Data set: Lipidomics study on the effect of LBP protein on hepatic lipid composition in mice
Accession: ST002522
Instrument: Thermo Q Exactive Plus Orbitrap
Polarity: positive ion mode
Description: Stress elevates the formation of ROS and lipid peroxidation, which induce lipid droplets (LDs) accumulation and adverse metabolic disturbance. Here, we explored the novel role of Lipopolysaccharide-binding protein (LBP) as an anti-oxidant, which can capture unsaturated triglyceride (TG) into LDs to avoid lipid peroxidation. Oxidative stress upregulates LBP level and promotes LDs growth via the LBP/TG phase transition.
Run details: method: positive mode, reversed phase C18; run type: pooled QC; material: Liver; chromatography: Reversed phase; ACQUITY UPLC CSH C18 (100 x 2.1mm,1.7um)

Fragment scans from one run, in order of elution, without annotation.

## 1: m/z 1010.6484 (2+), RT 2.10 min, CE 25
picco 104.1079: 100
picco 1010.6520: 24
picco 762.9841: 10
picco 515.3146: 7
picco 926.5233: 6
picco 1421.8525: 6
picco 518.3218: 5
picco 184.0747: 5
picco 459.2496: 5
picco 86.0974: 5
picco 478.3316: 4
picco 510.3594: 3
picco 496.3416: 3
picco 519.3281: 2

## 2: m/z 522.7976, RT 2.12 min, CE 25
picco 184.0741: 100
picco 104.1079: 32
picco 504.3469: 7
picco 86.0974: 4

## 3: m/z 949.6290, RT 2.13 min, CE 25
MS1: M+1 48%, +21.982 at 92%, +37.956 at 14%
picco 496.3419: 100
picco 184.0742: 49
picco 104.1078: 45
picco 478.3309: 14
picco 86.0972: 3

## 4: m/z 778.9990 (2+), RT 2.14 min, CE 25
picco 104.1079: 100
picco 518.3239: 69
picco 459.2504: 55
picco 544.3402: 37
picco 485.2661: 29
picco 184.0745: 12
picco 301.5315: 8
picco 86.0975: 8
picco 146.9828: 7
picco 629.1345: 6
picco 1039.6597: 6
picco 357.0693: 2
picco 827.8871: 2
picco 174.5193: 2
picco 646.0598: 2
picco 596.7420: 2
picco 782.9378: 2

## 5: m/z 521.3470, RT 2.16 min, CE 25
picco 184.0742: 100
picco 104.1079: 34
picco 185.0776: 25
picco 521.3405: 25
picco 462.2584: 23
picco 105.1111: 10
picco 461.2569: 6
picco 503.3304: 6
picco 86.0973: 5
picco 227.2536: 2

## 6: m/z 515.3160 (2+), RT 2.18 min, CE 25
picco 104.1079: 100
picco 515.3152: 63
picco 478.3311: 17
picco 485.7786: 17
picco 926.5302: 8
picco 313.2749: 6
picco 86.0973: 5
picco 534.2869: 5
picco 226.5941: 5
picco 478.2587: 4
picco 658.2878: 3
picco 240.0997: 3
picco 301.5542: 3
picco 475.2162: 2
picco 555.1853: 2
picco 454.1791: 2
picco 614.2614: 2
picco 87.6556: 2

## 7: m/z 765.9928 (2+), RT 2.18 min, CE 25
picco 104.1079: 100
picco 518.3246: 70
picco 459.2502: 57
picco 301.5502: 9
picco 544.3361: 9
picco 184.0738: 8
picco 485.2654: 8
picco 86.0972: 7
picco 146.9824: 6
picco 1013.6304: 6
picco 987.5656: 3
picco 313.2736: 3
picco 199.4433: 3
picco 311.0341: 3
picco 126.2186: 3
picco 232.2617: 2
picco 75.6758: 2
picco 78.5146: 2

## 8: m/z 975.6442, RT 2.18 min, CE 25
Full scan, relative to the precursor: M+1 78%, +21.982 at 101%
picco 522.3578: 100
picco 184.0742: 80
picco 104.1079: 69
picco 496.3418: 25
picco 504.3484: 10
picco 478.3298: 4
picco 518.3215: 3
picco 459.2477: 3
picco 86.0974: 3
picco 498.2573: 2

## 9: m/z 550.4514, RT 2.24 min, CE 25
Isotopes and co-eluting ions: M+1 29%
picco 550.4492: 100
picco 184.0742: 35
picco 256.2644: 21
picco 321.2074: 5
picco 532.4422: 3
picco 185.0776: 3
picco 104.1077: 3
picco 86.0973: 2
picco 186.0785: 2
picco 242.9861: 1
picco 489.1484: 1

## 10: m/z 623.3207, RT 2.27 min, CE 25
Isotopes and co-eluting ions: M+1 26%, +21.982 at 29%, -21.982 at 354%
picco 623.3192: 100
picco 443.2552: 49
picco 283.0200: 41
picco 341.3062: 26
picco 184.0743: 17
picco 265.0095: 15
picco 461.2649: 9
picco 203.0532: 7
picco 176.9931: 6
picco 605.3088: 6
picco 381.2993: 4
picco 185.0787: 3
picco 357.0539: 3
picco 443.1838: 2
picco 104.1077: 1
picco 282.9833: 1
picco 443.3279: 1
picco 283.0568: 1

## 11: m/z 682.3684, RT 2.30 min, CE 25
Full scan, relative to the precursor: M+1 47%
picco 581.2452: 100
picco 637.3091: 71
picco 499.3428: 31
picco 184.0741: 28
picco 525.1823: 21
picco 623.3344: 20
picco 104.1080: 8
picco 463.2223: 6
picco 115.0470: 5
picco 525.8755: 5
picco 174.2215: 5

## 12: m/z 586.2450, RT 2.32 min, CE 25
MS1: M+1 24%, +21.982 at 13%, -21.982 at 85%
picco 525.1927: 100
picco 104.1079: 33
picco 518.3245: 29
picco 459.2501: 29
picco 540.2391: 13
picco 466.2030: 13
picco 527.2542: 4
picco 86.0974: 4
picco 262.0831: 3
picco 275.9930: 3
picco 203.0090: 3
picco 155.0116: 3
picco 247.9618: 2
picco 437.2067: 2
picco 342.3089: 2

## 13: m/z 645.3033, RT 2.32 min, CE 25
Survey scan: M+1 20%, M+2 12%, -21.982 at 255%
picco 465.2371: 100
picco 645.2999: 41
picco 286.9915: 39
picco 462.3326: 3

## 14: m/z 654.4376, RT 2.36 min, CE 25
picco 184.0742: 100
picco 581.2447: 30
picco 637.3088: 23
picco 300.9382: 10
picco 282.9279: 8
picco 525.1812: 7
picco 654.4421: 7
picco 104.1079: 5
picco 459.2518: 5
picco 518.3244: 4
picco 608.2302: 4
picco 586.2310: 3
picco 540.2375: 3
picco 86.0974: 3
picco 226.9011: 3
picco 227.0416: 2
picco 550.3516: 2

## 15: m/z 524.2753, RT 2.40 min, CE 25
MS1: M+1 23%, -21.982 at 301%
picco 463.2214: 100
picco 524.2732: 75
picco 184.0741: 34
picco 104.1079: 21
picco 167.9804: 21
picco 185.0776: 13
picco 186.0784: 9
picco 481.2330: 7
picco 506.3534: 7
picco 105.1112: 6
picco 185.9911: 2
picco 226.7848: 2

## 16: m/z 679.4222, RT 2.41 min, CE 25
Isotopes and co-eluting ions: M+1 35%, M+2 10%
picco 679.4208: 100
picco 184.0740: 4
picco 169.8480: 1
picco 513.0467: 1
picco 474.3048: 1

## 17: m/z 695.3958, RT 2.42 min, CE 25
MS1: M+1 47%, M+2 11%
picco 695.3953: 100
picco 184.0742: 3
picco 104.1079: 3
picco 227.1247: 3
picco 416.1801: 2
picco 178.0301: 2

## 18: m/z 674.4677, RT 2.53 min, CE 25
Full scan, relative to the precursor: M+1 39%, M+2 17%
picco 323.1868: 100
picco 267.1237: 74
picco 184.0741: 70
picco 527.3026: 52
picco 415.1762: 52
picco 433.1871: 44
picco 471.2399: 43
picco 489.2492: 28
picco 545.3112: 12
picco 379.2498: 9
picco 229.0947: 7
picco 583.3643: 6
picco 104.1077: 5
picco 615.3547: 5
picco 491.3566: 4
picco 168.0571: 3
picco 590.0086: 3
picco 351.3484: 3

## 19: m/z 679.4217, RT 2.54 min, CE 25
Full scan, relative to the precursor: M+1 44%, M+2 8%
picco 679.4212: 100
picco 184.0740: 4
picco 169.8488: 1
picco 229.9765: 1
picco 497.4952: 1
picco 352.1618: 1
picco 100.9997: 1

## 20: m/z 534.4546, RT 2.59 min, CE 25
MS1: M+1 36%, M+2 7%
picco 534.4538: 100
picco 256.2643: 33
picco 219.1753: 10
picco 305.2120: 2
picco 104.1078: 1
picco 478.3927: 1
picco 274.2759: 1
picco 87.0450: 1
picco 475.2198: 1

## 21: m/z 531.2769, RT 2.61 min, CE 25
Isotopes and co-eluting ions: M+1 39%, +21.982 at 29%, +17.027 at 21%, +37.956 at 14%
picco 119.0863: 100
picco 133.0660: 10
picco 91.0549: 2

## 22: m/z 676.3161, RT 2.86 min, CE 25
picco 184.0743: 100
picco 527.2077: 8
picco 630.3084: 6
picco 104.1080: 5
picco 262.0831: 5
picco 86.0974: 4
picco 203.0094: 2
picco 573.2029: 2

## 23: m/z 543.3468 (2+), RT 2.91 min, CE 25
picco 104.1079: 100
picco 543.3466: 65
picco 513.8103: 17
picco 506.3631: 17
picco 982.5865: 10
picco 341.3066: 7
picco 86.0974: 5
picco 562.3198: 5
picco 240.1003: 3
picco 506.2889: 2
picco 686.3149: 2
picco 923.5037: 2
picco 477.2308: 2
picco 642.2875: 2
picco 583.2120: 2

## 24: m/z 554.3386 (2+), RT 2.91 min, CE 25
picco 104.1079: 100
picco 901.4673: 54
picco 355.0712: 19
picco 262.0820: 11
picco 203.0087: 10
picco 371.1032: 8
picco 605.1957: 8
picco 1004.5703: 6
picco 223.0647: 6
picco 562.3184: 5
picco 86.0972: 5
picco 664.2714: 4
picco 661.2195: 4
picco 765.4739: 4
picco 554.3312: 4
picco 384.1874: 3
picco 285.0121: 3
picco 502.7827: 3

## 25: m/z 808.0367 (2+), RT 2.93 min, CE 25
picco 546.3557: 100
picco 104.1079: 81
picco 487.2821: 73
picco 1069.7238: 10
picco 86.0974: 8
picco 184.0750: 7
picco 146.9830: 4
picco 227.0970: 4
picco 301.5428: 3
picco 546.2583: 3
picco 487.1997: 3
picco 227.0739: 2
picco 341.3067: 2
picco 658.1754: 2

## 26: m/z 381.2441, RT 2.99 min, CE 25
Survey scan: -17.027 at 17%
picco 340.2172: 100
picco 358.2276: 23
picco 312.2217: 23
picco 381.2469: 11
picco 330.2327: 7
picco 340.1700: 4
picco 294.2113: 3
picco 84.9604: 3
picco 353.4213: 3
picco 92.1204: 2

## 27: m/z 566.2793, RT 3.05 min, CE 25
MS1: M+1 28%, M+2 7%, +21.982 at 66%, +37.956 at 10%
picco 477.2314: 100
picco 520.2736: 57
picco 459.2209: 12
picco 425.3276: 12
picco 495.2434: 10
picco 518.2562: 7
picco 561.2985: 6
picco 498.1553: 6
picco 464.2466: 5
picco 528.3265: 4
picco 104.1078: 3
picco 500.2482: 3
picco 510.3132: 3
picco 507.2500: 3
picco 146.9826: 3
picco 184.0735: 3
picco 519.2771: 3
picco 538.2853: 2

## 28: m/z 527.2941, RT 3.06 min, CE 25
picco 466.2409: 100
picco 527.2936: 87
picco 104.1079: 35
picco 184.0743: 35
picco 186.0785: 22
picco 167.9806: 22
picco 185.0776: 21
picco 105.1112: 17
picco 509.3712: 12
picco 465.2385: 11
picco 484.2492: 5
picco 187.0825: 5
picco 106.1131: 4
picco 234.9970: 3
picco 466.3176: 3
picco 373.2120: 2
picco 342.3108: 2

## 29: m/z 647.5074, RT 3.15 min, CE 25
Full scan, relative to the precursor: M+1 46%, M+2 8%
picco 366.2331: 100
picco 338.2379: 18
picco 407.2602: 7
picco 384.2441: 4
picco 320.2274: 3
picco 426.2886: 2

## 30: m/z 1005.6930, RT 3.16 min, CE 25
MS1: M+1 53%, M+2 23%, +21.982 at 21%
picco 524.3733: 100
picco 184.0742: 44
picco 104.1078: 40
picco 506.3626: 15
picco 461.2673: 3
picco 901.4644: 2

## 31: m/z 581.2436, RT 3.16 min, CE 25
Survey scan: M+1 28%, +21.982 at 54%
picco 271.9387: 100
picco 440.3470: 76
picco 268.9752: 43
picco 273.9788: 38
picco 341.3047: 34
picco 479.2087: 34
picco 538.1992: 33
picco 535.2399: 32
picco 510.2078: 23
picco 212.9498: 20
picco 184.0742: 19
picco 492.1997: 17
picco 553.2466: 17
picco 240.9446: 16
picco 459.1856: 15
picco 540.2414: 13
picco 230.9607: 12
picco 243.9436: 10

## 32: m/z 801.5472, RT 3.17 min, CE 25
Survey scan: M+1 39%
picco 477.2311: 100
picco 740.4935: 91
picco 520.2739: 28
picco 459.2191: 13
picco 495.2412: 8
picco 518.2604: 6
picco 519.2714: 3
picco 500.2481: 3
picco 465.2388: 2

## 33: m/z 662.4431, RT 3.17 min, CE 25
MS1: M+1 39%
picco 184.0742: 100
picco 526.2903: 20
picco 662.4434: 19
picco 465.2375: 11
picco 601.1553: 5
picco 86.0972: 4
picco 353.2128: 3
picco 381.2092: 2

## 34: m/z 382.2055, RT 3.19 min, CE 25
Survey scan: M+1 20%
picco 354.2105: 100
picco 382.2074: 14
picco 352.1946: 11
picco 227.0768: 4
picco 336.2028: 3

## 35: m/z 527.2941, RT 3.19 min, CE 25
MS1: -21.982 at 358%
picco 466.2409: 100
picco 527.2937: 84
picco 167.9806: 22
picco 184.0745: 11
picco 465.2374: 11
picco 104.1080: 11
picco 186.0787: 7
picco 185.0788: 6
picco 484.2534: 5
picco 105.1111: 5
picco 509.3708: 4
picco 466.3184: 3
picco 386.2810: 2
picco 342.3114: 2

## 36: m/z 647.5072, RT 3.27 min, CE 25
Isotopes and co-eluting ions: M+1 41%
picco 366.2330: 100
picco 338.2380: 21
picco 407.2597: 7
picco 320.2266: 4
picco 384.2451: 4
picco 426.2899: 3

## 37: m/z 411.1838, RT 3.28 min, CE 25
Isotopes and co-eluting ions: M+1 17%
picco 411.1832: 100
picco 343.1960: 11
picco 370.2272: 4
picco 342.2285: 2
picco 388.2681: 2
picco 161.1588: 2
picco 294.3032: 2
picco 308.8062: 2
picco 80.0282: 2
picco 109.8977: 2

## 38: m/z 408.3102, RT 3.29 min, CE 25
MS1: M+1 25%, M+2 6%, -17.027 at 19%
picco 250.1787: 100
picco 367.2364: 71
picco 81.0195: 67
picco 339.2404: 27
picco 94.0273: 25
picco 266.1736: 25
picco 221.1758: 21
picco 236.1631: 16
picco 164.1053: 16
picco 206.1526: 13
picco 150.0894: 12
picco 178.1214: 12
picco 192.1369: 11
picco 248.1631: 9
picco 366.2336: 9
picco 136.0740: 8
picco 406.2938: 7
picco 108.0429: 5

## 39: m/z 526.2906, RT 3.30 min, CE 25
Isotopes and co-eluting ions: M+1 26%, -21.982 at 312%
picco 465.2372: 100
picco 526.2896: 78
picco 167.9806: 21
picco 184.0741: 19
picco 104.1078: 18
picco 185.0779: 7
picco 186.0786: 6
picco 105.1111: 5
picco 483.2470: 5
picco 508.3676: 4
picco 385.2759: 4
picco 341.3052: 4
picco 234.9968: 2
picco 133.0869: 2

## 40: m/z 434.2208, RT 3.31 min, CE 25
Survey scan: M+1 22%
picco 304.2625: 100
picco 354.2116: 26
picco 228.2350: 6
picco 228.2564: 4
picco 279.9865: 4
picco 172.7987: 3

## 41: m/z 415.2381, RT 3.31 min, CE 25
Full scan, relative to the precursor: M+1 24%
picco 119.0863: 100
picco 313.2061: 47
picco 331.2170: 26
picco 415.2360: 17
picco 369.2304: 8
picco 295.1957: 7
picco 336.2213: 5
picco 374.1736: 3
picco 313.1652: 3
picco 150.0585: 3
picco 387.2450: 3
picco 355.2540: 2

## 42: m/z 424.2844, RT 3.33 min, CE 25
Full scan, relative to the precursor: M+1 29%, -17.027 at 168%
picco 304.2605: 100
picco 96.9933: 58
picco 383.2161: 56
picco 355.2122: 39
picco 382.2518: 34
picco 252.1360: 29
picco 133.0865: 28
picco 237.1508: 27
picco 239.1505: 27
picco 89.0606: 25
picco 266.1531: 23
picco 106.0533: 15
picco 188.0048: 14
picco 89.9696: 14
picco 219.2722: 13

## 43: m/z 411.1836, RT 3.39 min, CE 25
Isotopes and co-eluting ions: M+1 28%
picco 411.1835: 100
picco 343.1957: 13
picco 370.2260: 7
picco 83.0866: 3
picco 310.9983: 2
picco 347.6933: 2
picco 404.9863: 2
picco 251.1849: 2
picco 185.9699: 2

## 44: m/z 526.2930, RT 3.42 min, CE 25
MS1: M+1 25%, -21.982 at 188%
picco 465.2374: 100
picco 526.2891: 80
picco 184.0745: 33
picco 104.1079: 28
picco 167.9805: 22
picco 185.0782: 12
picco 385.2746: 10
picco 105.1113: 10
picco 133.0865: 10
picco 341.3052: 8
picco 186.0788: 7
picco 508.3665: 6
picco 483.2464: 5
picco 89.0607: 5
picco 327.2025: 5
picco 185.9907: 4
picco 465.3134: 4
picco 88.0407: 4

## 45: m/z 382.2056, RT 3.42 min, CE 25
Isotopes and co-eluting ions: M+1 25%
picco 354.2107: 100
picco 382.2083: 13
picco 352.1950: 6
picco 227.1785: 4
picco 336.2010: 2
picco 332.1691: 2

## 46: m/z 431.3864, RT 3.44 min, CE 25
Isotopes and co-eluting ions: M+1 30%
picco 372.1763: 100
picco 95.0862: 94
picco 81.0708: 74
picco 294.8801: 72
picco 173.1333: 72
picco 228.1967: 61
picco 158.9652: 54
picco 175.1493: 53
picco 90.9777: 52
picco 131.0852: 44
picco 403.1867: 42
picco 193.1601: 42
picco 83.0859: 39

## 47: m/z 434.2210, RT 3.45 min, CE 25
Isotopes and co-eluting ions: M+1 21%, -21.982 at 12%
picco 304.2620: 100
picco 354.2116: 11
picco 168.0363: 5
picco 384.0031: 5
picco 223.0744: 5

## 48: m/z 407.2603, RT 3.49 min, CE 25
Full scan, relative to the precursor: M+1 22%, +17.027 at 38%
picco 366.2330: 100
picco 338.2375: 37
picco 407.2566: 7
picco 320.2257: 7
picco 384.2408: 4
picco 230.7349: 2
picco 366.2727: 2

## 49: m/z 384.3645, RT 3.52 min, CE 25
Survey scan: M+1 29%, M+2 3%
picco 384.3684: 100
picco 96.0812: 2
picco 96.0875: 1
picco 108.0815: 1
picco 81.0706: 1
picco 228.0503: 1
picco 96.0948: 1

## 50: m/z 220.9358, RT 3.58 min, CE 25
picco 90.9776: 100

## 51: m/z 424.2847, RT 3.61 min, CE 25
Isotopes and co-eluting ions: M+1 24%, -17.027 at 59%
picco 96.9936: 100
picco 227.2254: 93
picco 266.1526: 55
picco 239.1504: 47
picco 133.0866: 46
picco 252.1379: 43
picco 110.9359: 43
picco 222.1246: 41
picco 237.1492: 33
picco 95.9508: 30

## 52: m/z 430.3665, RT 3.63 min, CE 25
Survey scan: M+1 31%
picco 114.8912: 100
picco 416.3274: 85
picco 339.2073: 82
picco 110.9399: 80

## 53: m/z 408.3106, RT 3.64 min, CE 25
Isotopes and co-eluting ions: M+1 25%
picco 250.1788: 100
picco 81.0195: 87
picco 94.0274: 36
picco 221.1758: 20
picco 206.1521: 19
picco 178.1212: 18
picco 164.1054: 18
picco 236.1628: 17
picco 266.1743: 16
picco 150.0895: 14
picco 192.1369: 10
picco 367.2389: 10
picco 108.0430: 9
picco 136.0741: 8
picco 248.1632: 7
picco 122.0583: 7
picco 250.2087: 5
picco 90.9777: 5

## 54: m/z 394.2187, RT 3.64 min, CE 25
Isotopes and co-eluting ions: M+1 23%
picco 335.1678: 100
picco 334.1599: 51
picco 332.1438: 16
picco 277.0889: 9
picco 226.8935: 9
picco 353.1787: 9
picco 256.0766: 9
picco 291.1059: 7
picco 278.0970: 6
picco 376.1949: 6
picco 90.9486: 6
picco 255.0691: 6
picco 195.1226: 6
picco 243.0696: 6
picco 238.0663: 5
picco 269.0849: 5
picco 89.0605: 4
picco 295.0997: 4

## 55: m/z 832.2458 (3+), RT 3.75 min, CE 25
picco 355.0716: 100
picco 299.0619: 43
picco 239.0970: 20
picco 184.0746: 17
picco 359.0301: 14
picco 415.0405: 10
picco 285.0101: 9
picco 429.0891: 8
picco 503.1112: 7
picco 225.0441: 7
picco 2400.3689: 6
picco 1617.0635: 6
picco 373.0801: 5
picco 518.2309: 5
picco 221.0857: 5
picco 167.0562: 5
picco 229.9841: 5
picco 1931.4437: 5

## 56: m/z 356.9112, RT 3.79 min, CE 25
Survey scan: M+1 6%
picco 220.9355: 100
picco 90.9776: 53
picco 288.9241: 32
picco 311.2961: 16
picco 220.9583: 9
picco 95.0863: 6
picco 342.2909: 5

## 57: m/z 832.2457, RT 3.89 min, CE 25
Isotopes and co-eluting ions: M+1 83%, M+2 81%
picco 355.0711: 100
picco 299.0625: 62
picco 239.0957: 40
picco 184.0744: 39
picco 359.0297: 26
picco 415.0366: 19
picco 285.0104: 16
picco 429.0898: 16
picco 167.0563: 15
picco 418.9948: 13
picco 91.0583: 11
picco 281.0486: 10
picco 225.0434: 9
picco 522.3918: 8
picco 373.0800: 8
picco 344.9770: 8
picco 397.1210: 7
picco 76.9252: 6

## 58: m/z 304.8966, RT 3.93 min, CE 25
picco 90.9777: 100
picco 240.9144: 11
picco 231.2459: 11
picco 106.9518: 10
picco 281.7354: 9
picco 286.8005: 8
picco 129.0717: 8

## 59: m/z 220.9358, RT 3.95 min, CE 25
picco 90.9776: 100

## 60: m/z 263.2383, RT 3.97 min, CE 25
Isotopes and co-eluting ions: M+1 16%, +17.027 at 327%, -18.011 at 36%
picco 263.2373: 100
picco 245.2275: 42
picco 95.0863: 27
picco 81.0710: 22
picco 109.1023: 18
picco 226.9803: 15
picco 121.1022: 14
picco 123.1179: 14
picco 80.9488: 12
picco 119.0868: 9
picco 137.1343: 8
picco 189.1649: 8
picco 93.0712: 8
picco 123.0809: 7
picco 135.1173: 7
picco 161.1337: 7
picco 147.1178: 7
picco 149.1331: 7

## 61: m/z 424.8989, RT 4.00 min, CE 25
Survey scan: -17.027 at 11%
picco 220.9355: 100
picco 288.9231: 66
picco 90.9776: 50
picco 239.1505: 16
picco 89.0605: 12
picco 356.8509: 10
picco 220.9581: 10
picco 133.0865: 10

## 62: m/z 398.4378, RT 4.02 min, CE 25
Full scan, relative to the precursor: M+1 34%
picco 398.4373: 100
picco 344.8717: 2
picco 168.0526: 2
picco 157.0319: 2

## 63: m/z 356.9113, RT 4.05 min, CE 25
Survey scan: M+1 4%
picco 220.9355: 100
picco 90.9776: 56
picco 288.9225: 43
picco 311.2957: 18
picco 95.0872: 7
picco 226.9509: 7
picco 109.1023: 6
picco 145.8971: 6

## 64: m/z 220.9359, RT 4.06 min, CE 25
picco 90.9776: 100

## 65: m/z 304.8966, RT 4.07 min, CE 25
picco 90.9777: 100
picco 106.9511: 12
picco 236.9081: 11
picco 240.9130: 7
picco 144.8974: 6

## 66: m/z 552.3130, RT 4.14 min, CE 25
picco 142.9394: 100
picco 184.0743: 68
picco 104.1079: 45
picco 534.3921: 10
picco 511.2819: 4
picco 227.9501: 4
picco 110.9476: 4
picco 86.0974: 3
picco 195.2229: 3
picco 234.7343: 2
picco 326.8884: 2
picco 483.4196: 2
picco 301.1319: 2
picco 478.1818: 2
picco 105.9205: 2

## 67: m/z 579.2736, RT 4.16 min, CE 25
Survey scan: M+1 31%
picco 164.9212: 100
picco 142.9394: 20
picco 511.2828: 3
picco 88.0638: 3
picco 91.0906: 2

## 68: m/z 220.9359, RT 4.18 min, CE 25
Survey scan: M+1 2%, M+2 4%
picco 90.9776: 100
picco 175.1128: 2

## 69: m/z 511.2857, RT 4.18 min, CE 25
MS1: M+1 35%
picco 142.9393: 100
picco 293.8382: 3
picco 90.9774: 2
picco 254.0236: 2
picco 473.9046: 2

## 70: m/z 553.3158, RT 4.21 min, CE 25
picco 184.0741: 100
picco 104.1078: 79
picco 142.9392: 38
picco 535.3939: 22
picco 185.0776: 21
picco 105.1113: 14
picco 86.0972: 5
picco 227.0245: 3
picco 370.3406: 2
picco 258.1121: 2

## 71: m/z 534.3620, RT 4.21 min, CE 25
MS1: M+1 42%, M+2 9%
picco 369.3530: 100
picco 133.0864: 20
picco 89.0608: 17
picco 177.1121: 15
picco 224.8172: 14
picco 500.2412: 14
picco 167.1006: 14
picco 280.9252: 13
picco 193.2448: 13
picco 211.2370: 13

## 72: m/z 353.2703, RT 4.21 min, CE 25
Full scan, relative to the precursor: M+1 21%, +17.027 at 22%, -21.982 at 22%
picco 353.2741: 100
picco 90.9778: 37
picco 110.9413: 29
picco 109.1024: 28
picco 81.0707: 25
picco 261.2224: 25
picco 121.1019: 25
picco 279.2333: 24
picco 95.0863: 23
picco 82.9847: 20

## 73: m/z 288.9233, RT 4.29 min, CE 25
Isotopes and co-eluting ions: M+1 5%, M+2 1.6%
picco 90.9776: 100
picco 220.9357: 53

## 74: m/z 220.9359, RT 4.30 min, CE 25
picco 90.9776: 100
